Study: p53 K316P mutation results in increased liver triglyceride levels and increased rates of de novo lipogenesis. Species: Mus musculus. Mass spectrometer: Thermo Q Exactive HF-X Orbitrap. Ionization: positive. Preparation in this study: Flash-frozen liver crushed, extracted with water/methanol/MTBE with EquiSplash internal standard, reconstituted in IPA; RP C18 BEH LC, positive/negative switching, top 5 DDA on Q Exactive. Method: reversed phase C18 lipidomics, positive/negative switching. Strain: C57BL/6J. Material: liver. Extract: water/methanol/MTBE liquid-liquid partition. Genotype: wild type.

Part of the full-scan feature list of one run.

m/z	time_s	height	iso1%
528.393	213	4.8e6	-
663.492	213	3.3e6	52
551.381	213	2.4e6	34
504.345	213	1.2e6	30
632.484	213	1.1e6	66
526.431	213	6.0e5	-
619.466	213	5.3e5	-
631.503	214	4.9e6	-
548.372	214	3.2e6	-
556.442	214	5.6e5	-
454.293	216	7.5e6	24
476.275	216	1.1e6	-
608.485	216	5.2e5	-
498.257	217	5.9e5	-
533.504	219	1.1e6	38
242.248	220	6.1e6	18
643.514	220	6.8e5	-
394.368	221	1.0e6	29
487.353	224	6.6e6	28
346.333	224	1.6e6	-
280.264	225	3.0e7	20
263.237	225	1.1e7	20
245.227	225	4.4e6	18
509.335	225	9.8e5	-
502.291	225	6.1e5	30
531.317	225	5.8e5	-
480.309	226	4.3e6	28
559.520	226	4.0e6	38
286.272	226	3.1e6	17
302.246	226	1.8e6	22
339.290	226	1.2e6	24
540.367	228	8.5e5	33
445.340	228	5.2e5	31
549.375	229	1.0e6	-
563.266	230	2.0e6	41
478.389	230	7.0e5	44
480.344	230	6.6e5	-
589.493	234	1.5e6	-
377.267	234	5.1e5	-
408.294	236	6.4e5	27
